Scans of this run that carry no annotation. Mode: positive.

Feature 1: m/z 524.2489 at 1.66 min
213.9702 <8>
284.0146 <6>
314.9905 <5>
325.9593 <11>
328.0750 <6>
331.0880 <17>
335.1510 <5>
336.0560 <6>
348.0471 <9>
349.0089 <32>
366.0346 <21>
403.0219 <6>
412.8031 <5>
431.8871 <7>
435.2723 <6>
436.2138 <7>
440.8657 <5>
460.1201 <10>
461.0837 <19>
469.2741 <6>
472.9609 <6>
478.1195 <13>
480.2055 <9>
488.1296 <17>
489.0338 <8>
494.9173 <11>
495.3034 <6>
496.8871 <6>
498.7431 <6>
505.0393 <14>
506.0559 <100>
507.0609 <40>
508.0516 <12>
514.8826 <6>
515.2941 <5>
516.1206 <6>

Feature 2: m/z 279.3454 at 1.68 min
109.1156 <11>
133.0220 <9>
145.1469 <10>
179.9310 <13>
180.0879 <21>
181.0808 <16>
199.0531 <19>
204.9451 <12>
208.0213 <10>
209.0703 <13>
212.1471 <12>
216.1155 <13>
217.0819 <31>
218.9575 <48>
219.1117 <10>
219.9028 <12>
222.1155 <17>
223.2174 <13>
232.0535 <9>
233.9589 <10>
235.0268 <14>
236.0906 <22>
236.9662 <11>
240.0502 <27>
243.0616 <100>
244.0037 <31>
249.0681 <13>
250.9268 <18>
252.9371 <22>
255.0742 <13>
257.9609 <13>
260.0296 <24>
261.2083 <29>
262.0981 <27>
263.9290 <11>
265.9170 <27>

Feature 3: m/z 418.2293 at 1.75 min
146.1156 <12>
236.0051 <22>
236.9624 <8>
282.9986 <37>
283.9247 <8>
293.1459 <6>
299.6788 <6>
312.2879 <6>
326.0175 <10>
336.0638 <11>
336.9650 <8>
344.0105 <13>
346.0558 <8>
354.0634 <13>
362.0413 <61>
363.0746 <10>
363.9607 <11>
365.0422 <8>
372.0642 <24>
373.0411 <11>
373.9931 <11>
375.9237 <6>
380.0810 <26>
381.0182 <7>
381.6863 <7>
382.0818 <33>
383.0182 <26>
388.7442 <6>
389.0046 <9>
390.9404 <6>
394.0923 <6>
399.0656 <15>
400.0414 <100>
401.0248 <26>
401.9454 <7>
403.0027 <29>

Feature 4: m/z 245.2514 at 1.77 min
102.1158 <12>
107.0497 <11>
119.1130 <13>
120.1014 <65>
121.1462 <20>
149.0496 <12>
161.1516 <27>
174.8970 <14>
175.1213 <17>
185.0354 <13>
186.1152 <19>
186.9414 <51>
187.1999 <25>
189.1845 <15>
197.1220 <14>
199.1133 <24>
199.8031 <21>
201.2517 <50>
202.8257 <7>
203.1358 <32>
203.8391 <34>
209.1241 <36>
210.1570 <20>
216.1774 <61>
217.0743 <100>
218.9937 <12>
222.9483 <43>
226.1781 <19>
227.1320 <59>
228.9910 <19>
240.8029 <32>
241.7720 <9>

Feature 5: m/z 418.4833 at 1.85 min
145.9961 <20>
236.0524 <30>
236.9598 <15>
257.1566 <9>
270.0851 <10>
283.0150 <79>
283.9940 <10>
307.9967 <11>
316.1292 <10>
325.9963 <10>
344.0655 <15>
345.0183 <18>
346.1158 <17>
354.0120 <20>
355.0712 <17>
362.0425 <94>
363.0960 <18>
371.1843 <11>
372.0651 <32>
373.0506 <24>
375.0463 <12>
380.0186 <10>
381.0714 <16>
381.9406 <38>
382.1862 <14>
383.0451 <38>
384.0378 <16>
390.0499 <14>
390.9022 <13>
397.2254 <10>
397.7429 <12>
398.9632 <16>
400.0358 <100>
401.0278 <63>
401.9955 <20>
403.0144 <44>

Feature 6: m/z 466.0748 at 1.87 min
215.9290 <12>
250.8967 <19>
255.1156 <11>
283.9376 <12>
302.9964 <10>
305.0825 <19>
314.9229 <8>
327.7824 <12>
332.0844 <12>
334.1104 <15>
374.9907 <9>
403.1298 <10>
404.7633 <9>
405.4307 <10>
406.0185 <14>
407.1083 <9>
419.1053 <64>
419.9652 <16>
421.1053 <100>
430.0005 <14>
431.0153 <12>
431.9643 <8>
437.1854 <13>
438.3052 <14>
439.3023 <11>
445.8013 <15>
446.0905 <15>
447.0784 <28>
448.0816 <37>
449.0110 <28>
449.2635 <9>
450.0864 <10>
455.7092 <14>
456.0863 <12>
456.7718 <16>
462.4762 <11>

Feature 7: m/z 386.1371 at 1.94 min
146.0885 <7>
147.1306 <7>
205.1108 <17>
222.9502 <8>
275.9534 <5>
284.0275 <5>
297.1529 <7>
310.9191 <6>
312.0179 <6>
314.0482 <12>
322.9353 <4>
324.1000 <7>
325.9515 <9>
330.0129 <48>
331.0550 <15>
339.0489 <16>
340.0231 <41>
341.0757 <20>
343.0930 <5>
344.0287 <9>
349.2719 <5>
350.0305 <68>
350.9881 <15>
351.9947 <5>
356.1133 <6>
356.9323 <12>
357.1240 <5>
358.0825 <23>
359.0300 <10>
363.8756 <5>
366.9892 <11>
368.0261 <100>
369.0453 <40>
370.0290 <15>
370.9891 <9>
371.9450 <5>

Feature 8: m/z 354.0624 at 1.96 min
132.0652 <13>
133.0797 <18>
140.0969 <7>
149.0796 <14>
151.1765 <7>
174.0474 <7>
177.0518 <11>
178.0263 <7>
179.0030 <7>
205.9783 <7>
219.9231 <9>
220.9807 <23>
221.9947 <27>
222.9873 <10>
223.9886 <9>
241.0608 <7>
243.0540 <7>
263.2971 <8>
284.9979 <7>
298.0289 <10>
308.0183 <7>
310.9409 <20>
312.9550 <15>
316.1688 <8>
317.0517 <7>
319.0723 <10>
321.2111 <7>
324.0888 <12>
325.0736 <12>
326.0248 <77>
327.0041 <24>
334.0914 <24>
335.0492 <15>
336.0181 <100>
337.0311 <47>
338.9494 <28>

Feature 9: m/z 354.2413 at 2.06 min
132.0441 <17>
133.0547 <6>
165.1781 <6>
178.0736 <8>
195.0614 <6>
195.9746 <6>
205.9477 <10>
211.9695 <9>
219.9321 <8>
220.9447 <27>
221.8918 <17>
222.9879 <20>
223.9311 <6>
239.8994 <12>
240.8015 <7>
241.0504 <8>
242.0589 <10>
259.0529 <6>
291.1325 <6>
297.9865 <10>
299.0154 <6>
307.9445 <6>
309.1875 <7>
309.9602 <6>
311.0253 <23>
312.0258 <8>
312.9960 <7>
318.9165 <8>
323.0439 <8>
324.9962 <34>
325.9761 <71>
327.0437 <28>
335.0969 <27>
336.0307 <100>
337.0546 <31>
338.9853 <25>

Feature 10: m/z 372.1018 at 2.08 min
132.0430 <9>
177.9979 <3>
221.9201 <8>
249.9294 <4>
250.9675 <4>
288.9823 <3>
311.0660 <4>
311.9597 <3>
326.0227 <21>
327.0873 <8>
329.0276 <3>
336.0342 <10>
337.0152 <8>
344.0640 <6>
353.0645 <6>
353.9986 <100>
355.0141 <36>
357.0754 <3>

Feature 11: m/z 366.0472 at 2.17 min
131.0806 <3>
148.9280 <5>
185.0255 <4>
215.0175 <5>
239.7859 <3>
249.9098 <14>
293.9533 <4>
303.3032 <5>
307.8112 <3>
312.9881 <4>
319.1209 <4>
320.0291 <9>
321.9971 <4>
325.1155 <3>
325.8969 <4>
327.7413 <5>
333.0612 <11>
338.0315 <100>
339.0043 <32>
342.9962 <4>
346.2013 <3>
347.0124 <19>
348.1315 <9>
349.8031 <3>
351.2052 <3>
354.0375 <5>

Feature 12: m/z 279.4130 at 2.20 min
123.0132 <14>
132.9904 <18>
141.9594 <15>
149.0561 <21>
155.1526 <13>
171.0840 <12>
173.0474 <26>
180.1223 <28>
181.0846 <23>
187.2417 <16>
194.0219 <22>
201.0099 <45>
204.9296 <12>
209.1267 <18>
218.0531 <12>
218.8045 <26>
219.0464 <42>
219.8656 <11>
224.0843 <18>
232.0221 <12>
233.0531 <15>
234.9540 <31>
235.2924 <13>
238.0237 <23>
238.8242 <19>
243.1304 <100>
244.1786 <21>
252.9592 <20>
256.8667 <12>
258.8967 <12>
259.8553 <16>
260.1421 <12>
261.1257 <13>
262.8170 <20>
263.2749 <30>
267.0221 <15>

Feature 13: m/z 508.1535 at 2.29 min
242.0848 <3>
276.2081 <3>
306.9869 <3>
311.9768 <3>
312.9252 <4>
321.0810 <6>
331.0186 <27>
332.0072 <14>
347.9941 <5>
349.0874 <32>
350.0752 <21>
351.1982 <4>
364.3040 <3>
366.0584 <6>
396.0119 <5>
426.2134 <4>
444.0268 <6>
445.1575 <5>
447.0953 <5>
460.8616 <5>
462.1518 <11>
462.7458 <4>
463.0963 <6>
464.0023 <7>
472.0846 <8>
473.1198 <4>
480.0463 <4>
482.0225 <5>
487.8748 <4>
490.0566 <100>
491.0902 <33>
492.0850 <7>

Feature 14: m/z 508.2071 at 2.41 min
178.0389 <6>
252.8265 <4>
268.2712 <4>
331.0489 <21>
332.0493 <10>
333.0550 <9>
333.9922 <4>
338.3052 <6>
342.9905 <4>
348.0970 <6>
349.0112 <36>
350.0547 <21>
366.1038 <5>
370.9523 <4>
429.0428 <10>
436.1314 <7>
446.1398 <8>
448.1939 <6>
449.1373 <8>
460.9788 <12>
462.4665 <4>
463.0749 <8>
464.0154 <4>
472.1026 <8>
473.0509 <4>
474.0705 <6>
480.1982 <4>
481.3675 <5>
483.4832 <5>
485.2188 <5>
488.9077 <5>
490.0546 <100>
491.0867 <46>
491.8512 <6>
492.1023 <4>
496.1159 <4>

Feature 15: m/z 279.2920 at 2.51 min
106.9590 <7>
149.1156 <7>
153.0526 <8>
157.0609 <9>
160.0220 <7>
176.9191 <10>
178.1154 <18>
180.1022 <15>
191.0533 <14>
192.1138 <9>
195.0658 <9>
200.9868 <17>
202.0964 <8>
204.9598 <15>
208.1219 <8>
209.1319 <7>
215.1160 <11>
216.9778 <10>
219.0412 <45>
229.1372 <10>
234.0034 <17>
235.1459 <8>
236.7742 <7>
243.0792 <100>
244.1048 <14>
245.1501 <14>
246.0925 <7>
250.0063 <11>
250.9008 <10>
252.8245 <10>
260.1217 <23>
261.0901 <36>
261.9982 <15>
262.9925 <25>
263.9800 <17>
264.8027 <7>

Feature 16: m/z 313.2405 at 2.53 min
109.1164 <54>
123.0384 <32>
133.1466 <30>
137.1478 <25>
171.1523 <51>
173.2055 <22>
177.0841 <32>
187.1394 <30>
210.9825 <39>
212.0712 <92>
217.0634 <53>
222.0054 <24>
227.1722 <85>
228.0448 <25>
238.1235 <42>
238.9499 <35>
239.2316 <100>
249.9589 <26>
251.1624 <41>
251.9279 <46>
253.1503 <88>
255.0021 <79>
257.1573 <55>
258.7094 <27>
266.0218 <42>
267.0726 <87>
268.0871 <44>
270.2715 <22>
272.7750 <25>
277.0989 <63>
281.0533 <25>
293.9907 <35>
295.1491 <81>
295.8351 <60>
296.0639 <25>
308.7719 <26>

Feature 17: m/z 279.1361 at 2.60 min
131.1466 <6>
133.8970 <7>
135.1675 <8>
157.8967 <6>
159.0216 <12>
161.1474 <17>
173.1172 <14>
175.9596 <6>
178.0530 <7>
180.0639 <8>
189.1523 <7>
191.1129 <6>
192.0694 <28>
206.9274 <5>
207.9831 <15>
219.0694 <41>
220.0176 <10>
223.2717 <8>
233.9743 <12>
234.8760 <28>
235.1534 <8>
238.2939 <14>
238.9593 <8>
243.1150 <47>
243.2966 <12>
244.1794 <14>
245.2587 <21>
251.8968 <8>
252.9294 <8>
259.9000 <16>
260.1465 <16>
261.1138 <100>
262.2624 <16>
263.2602 <9>
268.9592 <6>
276.8050 <11>

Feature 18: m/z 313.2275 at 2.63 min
123.0103 <12>
149.1640 <25>
157.1463 <9>
159.9277 <12>
171.0729 <10>
177.0844 <9>
188.0533 <9>
198.1470 <15>
211.0220 <10>
225.0595 <11>
227.1588 <37>
228.0235 <22>
239.1342 <27>
241.1471 <12>
252.9819 <19>
253.1793 <26>
257.2081 <24>
264.0217 <19>
265.9839 <20>
267.2101 <100>
268.1812 <27>
269.0033 <16>
269.9282 <10>
276.0225 <10>
277.1469 <21>
280.9903 <10>
284.0666 <15>
284.7043 <16>
284.9283 <9>
286.8573 <20>
293.3033 <12>
293.9258 <23>
294.1103 <13>
295.1887 <30>
296.1830 <11>
298.9907 <11>

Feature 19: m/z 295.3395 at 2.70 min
134.0843 <29>
168.9615 <10>
172.1780 <21>
185.1779 <12>
187.1153 <10>
207.0534 <16>
209.0846 <13>
210.8782 <15>
211.0836 <38>
215.0220 <17>
223.1347 <22>
225.2726 <39>
235.1297 <24>
236.9594 <24>
239.1647 <40>
240.1788 <10>
243.1781 <17>
248.8646 <11>
249.9871 <21>
252.9282 <13>
253.2072 <18>
258.0850 <12>
258.9282 <20>
259.9283 <12>
265.1155 <25>
270.7684 <17>
271.8916 <54>
273.8350 <15>
275.9803 <52>
276.1788 <34>
276.9606 <45>
277.2246 <100>
278.1156 <36>
279.9845 <38>
286.8669 <24>
292.7575 <18>

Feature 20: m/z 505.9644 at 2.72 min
261.9168 <31>
279.0420 <40>
280.0064 <52>
281.0178 <32>
290.1472 <45>
306.9497 <30>
310.1546 <29>
329.0533 <41>
336.1473 <96>
352.9670 <32>
386.9779 <32>
413.1881 <44>
431.0539 <45>
439.2338 <42>
441.9153 <48>
446.8996 <33>
448.2810 <42>
461.0190 <79>
461.9808 <38>
469.0630 <78>
470.2368 <44>
471.0535 <29>
474.3657 <33>
476.1269 <49>
478.3194 <97>
479.2471 <40>
479.8922 <48>
481.9795 <73>
482.5630 <39>
485.3561 <29>
486.1927 <39>
486.9498 <100>
487.7731 <40>
488.5202 <37>
488.9734 <43>
490.0235 <38>

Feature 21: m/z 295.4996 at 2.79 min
121.0467 <17>
133.0219 <33>
137.0531 <55>
147.0633 <35>
149.0875 <44>
159.0702 <40>
165.1069 <28>
168.9278 <19>
171.1467 <86>
173.2093 <30>
176.0218 <32>
195.8358 <30>
209.0978 <35>
210.9853 <55>
213.0238 <28>
237.1547 <48>
239.1137 <63>
240.1466 <33>
247.0924 <21>
248.0064 <32>
253.0857 <85>
260.1155 <28>
262.9244 <28>
264.0777 <18>
266.8088 <20>
269.8650 <31>
276.0504 <41>
277.1511 <100>
278.0839 <19>
279.2993 <41>
281.0988 <53>

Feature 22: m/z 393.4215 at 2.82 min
155.1157 <17>
171.0547 <21>
229.1868 <20>
243.9908 <14>
251.2079 <69>
262.0103 <15>
267.1696 <29>
268.1110 <100>
269.1965 <20>
292.0735 <27>
295.1364 <16>
297.2382 <16>
302.2094 <21>
303.9587 <19>
310.2563 <14>
323.9907 <19>
333.7638 <16>
335.1718 <18>
337.0712 <15>
344.9184 <17>
347.9268 <22>
352.1264 <16>
356.0511 <28>
364.9149 <25>
366.0157 <16>
367.0309 <29>
368.4147 <14>
368.8680 <25>
369.9812 <24>
370.8766 <27>
373.9868 <27>
375.1323 <19>
375.9994 <21>
376.2826 <47>
377.0835 <28>
391.3665 <14>

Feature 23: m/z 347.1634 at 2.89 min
151.1438 <12>
159.0531 <5>
163.0843 <5>
167.0338 <7>
187.1765 <12>
200.1176 <5>
202.0219 <7>
245.1747 <6>
247.7411 <9>
253.9599 <6>
257.0874 <100>
258.0784 <17>
268.0217 <4>
275.8365 <12>
276.2111 <11>
278.8654 <4>
280.0226 <12>
284.0455 <10>
293.1951 <9>
298.0147 <6>
304.0215 <5>
304.8384 <10>
313.9904 <6>
318.1206 <16>
319.9802 <7>
321.0221 <5>
321.8796 <8>
325.7113 <10>
327.8818 <15>
328.7573 <10>
329.0057 <30>
330.0559 <17>
330.9768 <19>
335.0787 <9>
336.1461 <8>
343.7889 <8>

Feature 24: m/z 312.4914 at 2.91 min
117.1462 <5>
137.0219 <5>
145.0701 <66>
146.0080 <7>
148.9801 <4>
175.0617 <9>
177.0243 <100>
178.0246 <20>
188.0434 <82>
195.0798 <5>
197.0419 <6>
221.0387 <6>
223.9905 <4>
225.7738 <10>
227.0783 <9>
227.2236 <5>
239.0506 <5>
241.0203 <5>
249.9764 <7>
253.0330 <7>
256.0517 <5>
257.1683 <7>
267.2358 <10>
281.1467 <4>
283.0576 <5>
284.2426 <6>
284.9336 <6>
286.8653 <6>
291.9975 <5>
292.9675 <19>
293.9015 <86>
295.1639 <27>
296.3062 <6>
298.0529 <8>
298.8975 <6>
310.9835 <6>

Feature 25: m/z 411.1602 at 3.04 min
382.0358 <100>
383.0172 <61>
384.0466 <17>
385.0505 <21>
394.9648 <4>

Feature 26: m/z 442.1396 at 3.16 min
234.0214 <12>
252.9878 <10>
267.8029 <10>
310.0944 <15>
321.9572 <9>
334.0674 <12>
342.0193 <7>
348.8347 <8>
352.2405 <7>
365.0992 <12>
367.7100 <6>
367.9938 <9>
368.8104 <9>
378.0070 <20>
379.1325 <14>
381.9879 <60>
393.8675 <10>
395.0171 <11>
395.8647 <16>
396.1255 <7>
396.9377 <12>
398.0300 <6>
400.6571 <6>
405.9545 <17>
410.9868 <6>
413.0305 <25>
414.1886 <16>
415.0598 <45>
422.0052 <6>
422.9144 <14>
423.9796 <100>
425.0885 <41>
426.1043 <15>
426.4147 <8>
428.8358 <7>
440.1721 <7>

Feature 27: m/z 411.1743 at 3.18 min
162.0725 <18>
166.0532 <4>
190.0527 <35>
219.0624 <5>
229.2102 <8>
261.9148 <4>
283.3177 <11>
284.1110 <9>
288.8820 <10>
311.9595 <6>
313.7734 <6>
346.2099 <4>
349.0143 <6>
353.0339 <5>
353.9812 <7>
362.7743 <5>
374.9550 <5>
375.9907 <4>
378.0530 <4>
381.1352 <4>
382.0148 <100>
382.9992 <57>
383.9962 <18>
385.1077 <19>
387.9901 <5>
388.8615 <8>
389.8982 <5>
392.0179 <22>
393.0301 <12>
393.1868 <8>
393.9239 <6>
394.1771 <5>
394.9124 <10>
401.4912 <4>
409.0855 <4>
409.3077 <6>

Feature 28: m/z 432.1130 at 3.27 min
149.0957 <66>
219.9390 <10>
222.0074 <17>
222.9743 <10>
235.9716 <9>
237.9357 <18>
239.9360 <6>
249.1065 <8>
265.9600 <59>
266.9452 <7>
283.8706 <7>
284.6987 <7>
284.9208 <11>
285.1531 <7>
286.1641 <8>
286.8309 <10>
330.0764 <7>
339.9866 <23>
342.1134 <7>
350.0363 <13>
357.9951 <15>
367.9882 <100>
369.0848 <10>
371.9168 <6>
386.0442 <10>
387.1005 <11>
389.8877 <9>
391.0223 <6>
399.9711 <6>
402.1343 <9>
402.8798 <9>
404.1181 <9>
405.1546 <9>
412.9811 <13>
414.0635 <24>
415.0106 <11>

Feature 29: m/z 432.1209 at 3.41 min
149.0230 <82>
220.9644 <39>
265.9465 <100>
283.8923 <60>
310.1531 <41>
333.2504 <45>
334.0092 <34>
338.2440 <38>
338.8758 <47>
340.0234 <45>
347.9603 <35>
349.9659 <85>
350.9010 <35>
358.0170 <39>
367.9835 <67>
368.9924 <51>
370.0424 <44>
370.9044 <69>
384.1629 <36>
385.0582 <61>
386.0881 <47>
387.0570 <86>
387.9816 <49>
389.9849 <62>
392.9477 <44>
397.9368 <36>
403.0769 <38>
404.0383 <80>
404.9812 <44>
405.9329 <37>
409.0603 <50>
412.0887 <34>
413.0667 <56>
414.0599 <34>
415.1179 <89>
415.9320 <66>

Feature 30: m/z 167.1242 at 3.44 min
107.1468 <35>
113.0765 <16>
121.1381 <62>
121.9902 <18>
123.1372 <19>
125.0359 <27>
136.9906 <66>
139.1748 <100>
146.9595 <21>
147.9591 <20>
148.8343 <24>
149.1129 <46>
149.9901 <15>

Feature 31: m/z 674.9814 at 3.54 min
303.0522 <4>
330.9510 <9>
506.9970 <4>
545.9946 <4>
548.0559 <5>
550.9736 <6>
557.8874 <6>
559.0769 <4>
560.1009 <7>
563.9154 <12>
564.9266 <6>
568.9252 <4>
576.9948 <4>
585.9539 <5>
586.9604 <11>
599.0906 <4>
599.8464 <5>
600.9908 <5>
601.9543 <7>
602.9849 <57>
603.9736 <21>
609.9749 <8>
611.0547 <5>
619.9777 <25>
620.9734 <10>
637.0889 <8>
637.9794 <55>
638.2253 <6>
639.0095 <100>
639.9971 <25>
641.0279 <11>
655.0517 <3>
655.9680 <83>
656.9855 <33>
657.9564 <6>
658.9986 <12>

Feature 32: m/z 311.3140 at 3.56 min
145.1228 <3>
167.0234 <6>
177.0908 <5>
188.0208 <3>
275.0431 <100>
276.0378 <14>
293.0587 <66>
294.0467 <7>

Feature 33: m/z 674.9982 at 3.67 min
401.9118 <20>
446.9918 <19>
492.9505 <24>
493.9305 <24>
519.2980 <25>
548.9484 <21>
559.8806 <24>
582.1165 <20>
584.9689 <28>
592.6497 <24>
602.0726 <24>
602.9757 <20>
611.0193 <26>
613.9914 <18>
616.0466 <26>
617.0381 <41>
617.9962 <22>
619.8979 <24>
627.8149 <25>
628.9916 <52>
630.5179 <30>
634.1168 <20>
637.1561 <37>
638.0015 <36>
639.0311 <73>
639.9514 <20>
642.0397 <20>
642.9777 <20>
646.0993 <32>
650.9142 <30>
652.3302 <34>
655.0131 <72>
655.1923 <30>
655.8914 <79>
656.9792 <87>
658.0447 <100>

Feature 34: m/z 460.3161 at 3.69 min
424.0778 <24>
425.0715 <8>
442.0423 <100>
443.0517 <26>
444.0413 <4>

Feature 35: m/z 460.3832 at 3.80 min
424.0202 <23>
425.0044 <7>
442.0378 <100>
443.0374 <27>
444.0418 <6>

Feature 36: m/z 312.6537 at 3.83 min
123.1156 <13>
128.0755 <15>
145.1637 <29>
146.0746 <51>
167.0637 <14>
177.0373 <30>
177.1711 <12>
188.0699 <24>
194.8655 <13>
210.1162 <12>
212.9583 <12>
219.0219 <12>
223.0388 <11>
225.0181 <29>
238.0531 <12>
239.0171 <45>
240.9988 <15>
243.0117 <19>
253.0814 <37>
254.8727 <13>
257.1780 <19>
266.1455 <20>
267.0523 <68>
267.2410 <15>
269.0887 <67>
270.0532 <14>
271.1191 <21>
275.0970 <31>
283.2311 <19>
285.0174 <100>
293.1302 <22>
293.8402 <20>
294.1283 <36>
295.0576 <58>
295.3130 <11>
295.8753 <13>

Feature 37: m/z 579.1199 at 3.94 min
165.0767 <11>
265.0496 <30>
303.0825 <10>
314.9720 <10>
320.9949 <30>
333.0022 <10>
345.0058 <10>
351.0162 <35>
360.9644 <23>
362.9250 <10>
379.0055 <100>
379.9898 <20>
381.0150 <26>
396.9686 <22>
426.8695 <10>
442.0142 <10>
479.0295 <11>
482.9608 <11>
486.9969 <20>
491.0855 <16>
500.0733 <11>
503.0106 <10>
504.0112 <15>
504.9476 <15>
519.0739 <15>
524.9823 <21>
525.9952 <12>
533.9297 <10>
541.9186 <17>
542.9188 <34>
544.0389 <11>
545.1150 <11>
560.0206 <78>
561.0108 <83>
561.9886 <41>
563.0157 <17>

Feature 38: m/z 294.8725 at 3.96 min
167.0403 <10>
241.0358 <3>
247.0169 <4>
259.0443 <40>
260.0432 <6>
265.0644 <4>
275.0663 <5>
277.0704 <100>
278.0756 <13>

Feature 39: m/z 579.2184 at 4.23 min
165.0418 <24>
177.0143 <17>
265.0552 <46>
266.0361 <10>
283.0754 <12>
297.0796 <8>
304.9945 <9>
316.9236 <9>
321.0100 <54>
332.9921 <14>
334.9316 <7>
351.0481 <29>
360.9963 <37>
378.9988 <100>
379.9571 <19>
380.1371 <13>
380.9937 <38>
382.0396 <8>
397.0062 <13>
469.0059 <8>
482.9869 <8>
486.9884 <50>
496.9712 <13>
504.9994 <20>
524.9587 <33>
531.9691 <10>
533.0303 <11>
543.0551 <31>
544.0071 <9>
545.0273 <13>
549.9478 <9>
555.7833 <7>
560.0573 <31>
560.9670 <61>
561.9453 <27>
563.0349 <23>

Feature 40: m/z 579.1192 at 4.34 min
165.0578 <39>
176.8717 <14>
265.0304 <56>
266.0354 <19>
279.0778 <22>
321.0302 <71>
332.9691 <19>
351.0178 <17>
361.0270 <52>
363.0315 <20>
379.0214 <100>
380.0106 <23>
380.9660 <28>
382.0840 <19>
397.0037 <25>
458.9933 <15>
486.9847 <55>
489.0211 <16>
506.9472 <14>
515.8673 <14>
518.0151 <16>
519.0975 <15>
519.9764 <39>
524.9916 <33>
532.8816 <19>
533.9774 <28>
537.0027 <17>
542.1212 <15>
542.9304 <37>
543.9782 <25>
550.9996 <16>
560.0739 <45>
560.3615 <16>
561.0553 <92>
562.0098 <53>
562.9749 <19>

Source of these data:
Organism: Fungi
MS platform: amaZon X
Preparation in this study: Crude extracts of fungal strains in pure culture analysed by UPLC-ESI-MS/MS on an amaZon X ion trap.
Study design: Crude extracts of many fungal strains isolated from plant root endosphere were profiled by UPLC-ESI-MS/MS for chemotaxonomy. Each run is a different strain in pure culture.
Sample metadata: method: UPLC-ESI-MS/MS, amaZon X; setting: root endosphere isolate; material: crude extract of pure fungal culture
Project: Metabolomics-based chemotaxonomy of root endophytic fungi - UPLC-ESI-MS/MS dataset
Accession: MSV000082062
